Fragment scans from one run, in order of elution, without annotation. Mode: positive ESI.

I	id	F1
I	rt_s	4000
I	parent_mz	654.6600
|Product m/z|rel_int [%]|
|-----|-----|
|636.7742|100|
|635.8839|32|
|637.5165|5|
|285.3423|3|
|284.3453|3|
|634.9244|2|

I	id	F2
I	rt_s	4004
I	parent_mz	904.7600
|Product m/z|rel_int [%]|
|-----|-----|
|603.5999|100|
|853.8192|75|
|869.9943|51|
|886.9984|28|
|887.9377|22|
|577.6683|17|
|549.6171|15|
|851.8931|15|
|631.6892|11|
|763.8816|10|
|605.5831|10|
|869.3435|10|
|886.0554|7|
|870.9456|7|
|587.5483|6|
|854.6920|6|
|847.0170|6|
|604.4807|6|
|727.8004|6|
|575.6718|5|
|787.6975|5|
|844.8943|4|
|845.9387|4|
|339.4059|4|
|630.9863|4|
|861.8777|4|
|633.7228|3|
|601.6375|3|
|613.5966|3|
|463.5497|3|
|620.6531|3|
|828.9653|3|
|774.0156|3|
|842.0634|3|
|786.6868|3|
|573.6876|2|

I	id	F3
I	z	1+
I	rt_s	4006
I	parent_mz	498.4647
|Product m/z|rel_int [%]|
|-----|-----|
|479.7200|100|
|480.5751|87|

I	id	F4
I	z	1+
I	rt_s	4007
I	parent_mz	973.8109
|Product m/z|rel_int [%]|
|-----|-----|
|956.0803|100|
|955.1715|16|
|956.8705|11|
|898.0681|8|
|615.5924|7|
|603.7240|7|
|939.6281|5|
|913.8727|5|
|871.9481|5|
|915.2280|5|
|913.1208|4|
|703.7197|4|
|813.9884|4|
|912.4229|4|
|938.4003|3|
|857.0800|3|
|882.0383|3|
|916.0275|3|
|843.0654|3|
|897.3423|3|
|863.4573|3|
|843.8389|3|
|604.7211|3|
|662.9174|2|
|612.6420|2|
|530.3129|2|
|911.2449|2|
|783.7704|2|
|879.5880|2|
|929.3252|2|
|802.0280|2|
|943.1447|2|
|891.7852|2|
|831.9521|2|
|928.0284|2|
|751.6595|2|

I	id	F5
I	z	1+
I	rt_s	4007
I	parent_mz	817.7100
|Product m/z|rel_int [%]|
|-----|-----|
|184.0364|100|
|632.6815|45|
|799.8282|24|
|185.1318|5|
|676.7649|3|
|631.7263|3|

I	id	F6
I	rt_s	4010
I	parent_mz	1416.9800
|Product m/z|rel_int [%]|
|-----|-----|
|867.5123|100|
|868.6511|61|
|840.6230|37|
|821.5654|29|
|857.8822|28|
|1399.5044|26|
|1179.2844|26|
|903.9958|25|
|477.2700|23|
|1037.3330|21|
|830.7404|17|
|1079.2823|16|
|814.7421|16|
|1080.0525|16|
|575.4812|16|
|659.7901|16|
|567.3407|16|
|550.6807|16|
|853.4320|15|
|601.2143|14|
|1239.0023|14|
|1353.1469|14|
|1373.0045|14|
|896.6823|13|
|824.6002|13|
|1357.2214|12|
|854.8572|12|
|839.6333|12|
|388.0425|11|
|778.6346|10|
|1033.7860|9|
|933.9830|9|
|851.6084|8|
|859.7046|8|
|1150.8019|8|
|1213.0261|8|

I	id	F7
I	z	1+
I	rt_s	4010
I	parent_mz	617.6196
|Product m/z|rel_int [%]|
|-----|-----|
|599.7256|100|
|266.3241|29|
|267.2774|20|
|281.2859|15|
|407.4500|14|
|309.3029|13|
|351.4067|13|
|323.3390|13|
|435.4949|13|
|295.3046|12|
|449.5295|11|
|379.3897|11|
|581.7352|11|
|365.4328|11|
|337.3927|10|
|533.6762|10|
|477.5820|10|
|547.6797|9|
|421.4345|9|
|253.2973|9|
|505.5959|8|
|491.5972|8|
|519.5883|8|
|571.7634|8|
|239.2268|7|
|561.7291|7|
|559.6305|6|
|193.2003|5|
|211.1777|5|
|225.1937|5|
|600.6665|5|
|543.7766|5|
|249.2994|5|
|305.3369|5|
|137.1377|4|
|197.1651|4|

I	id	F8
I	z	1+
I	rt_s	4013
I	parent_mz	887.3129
|Product m/z|rel_int [%]|
|-----|-----|
|868.9288|100|
|870.0094|100|
|828.1241|21|
|702.8213|20|
|827.0132|20|
|828.8433|19|
|870.8524|18|
|184.0894|17|
|799.8749|17|
|850.9253|17|
|590.6650|12|
|855.0455|12|
|841.0118|12|
|601.5148|11|
|756.9434|10|
|773.9083|9|
|604.7029|9|
|769.3126|9|
|843.9629|9|
|607.7409|9|
|852.9065|9|
|550.6842|8|
|575.5868|8|
|771.7479|8|
|851.9187|8|
|732.6635|8|
|630.6108|8|
|855.9385|7|
|645.5149|7|
|784.8436|7|
|589.6901|7|
|595.7229|7|
|587.6971|7|
|549.7158|7|
|772.8157|7|
|800.8192|7|

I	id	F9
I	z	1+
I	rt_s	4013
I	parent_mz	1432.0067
|Product m/z|rel_int [%]|
|-----|-----|
|1373.8480|100|
|831.7480|99|
|857.7756|74|
|1229.1594|68|
|827.5741|59|
|1414.4723|58|
|996.0669|53|
|1343.7976|52|
|1028.8037|50|
|609.7942|45|
|1278.3358|44|
|1357.9882|40|
|828.4672|39|
|1192.8168|39|
|853.8464|36|
|795.3789|36|
|815.3354|36|
|605.6996|35|
|1134.1580|34|
|865.7445|34|
|499.1093|30|
|1043.2413|29|
|833.8922|26|
|1031.9756|25|
|1073.8317|25|
|1415.3099|24|
|871.7201|23|
|796.6810|22|
|520.4854|20|
|1413.5107|19|
|553.7090|19|
|1403.3315|18|
|1179.0870|18|
|1150.0804|17|
|706.0148|17|
|849.6373|16|

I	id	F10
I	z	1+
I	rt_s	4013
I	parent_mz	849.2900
|Product m/z|rel_int [%]|
|-----|-----|
|221.0834|100|
|184.0726|82|
|274.9681|80|
|149.0445|76|
|239.0940|70|
|225.0420|70|
|575.5015|50|
|222.0839|45|
|226.0418|35|
|299.0603|33|
|240.0944|32|
|167.0549|29|
|227.0374|27|
|295.1022|26|
|223.0796|25|
|300.0601|22|
|301.0586|22|
|241.0912|21|
|296.1029|20|
|185.0765|16|
|281.0521|13|
|297.0983|12|
|283.0471|11|
|264.2678|11|
|356.0677|10|
|282.0504|10|
|168.0543|9|
|150.0428|9|
|186.0766|9|
|151.0410|8|
|256.9586|7|
|357.0661|7|
|367.4452|6|
|134.9937|6|
|106.8964|6|
|355.0625|5|

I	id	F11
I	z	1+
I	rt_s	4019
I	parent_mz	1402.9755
|Product m/z|rel_int [%]|
|-----|-----|
|1020.4854|100|
|1385.5349|92|
|577.8260|70|
|764.8781|68|
|551.7180|67|
|852.7521|61|
|825.5608|60|
|824.4329|58|
|1018.8381|57|
|1292.2430|57|
|713.6422|48|
|724.9381|44|
|1345.8451|43|
|1039.2773|35|
|1287.4343|22|
|826.5386|21|
|333.3627|17|
|1092.0459|16|
|853.9150|16|

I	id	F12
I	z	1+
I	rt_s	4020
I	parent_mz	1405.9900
|Product m/z|rel_int [%]|
|-----|-----|
|1388.0283|100|
|802.8790|100|
|888.8123|97|
|1370.0236|90|
|1389.0204|86|
|831.8311|81|
|718.5738|81|
|853.6268|77|
|847.6453|72|
|1247.7610|71|
|1020.1537|66|
|1291.8972|65|
|939.9608|63|
|1293.6323|62|
|1376.1793|62|
|1346.9031|61|
|1069.6370|57|
|1374.3737|53|
|702.6699|52|
|1111.0552|51|
|1164.4703|51|
|681.8656|47|
|846.1552|46|
|575.5471|45|
|686.2986|44|
|1094.9609|41|
|830.4849|40|
|909.9502|36|
|727.9465|36|
|839.6173|35|
|1294.3346|33|
|661.1311|33|
|1344.6746|32|
|373.4351|32|
|751.9409|32|
|970.2196|32|

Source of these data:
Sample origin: Homo sapiens
Acquired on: LTQ Orbitrap Velos
Material: primary human airway epithelial cells
Treatment: icMERS-CoV infection
Time: 24 h
Method: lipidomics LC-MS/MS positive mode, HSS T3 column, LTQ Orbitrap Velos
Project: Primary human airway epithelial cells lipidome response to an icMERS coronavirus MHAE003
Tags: omics, lipidomics, MERS-CoV, CoronaMassKB
MassIVE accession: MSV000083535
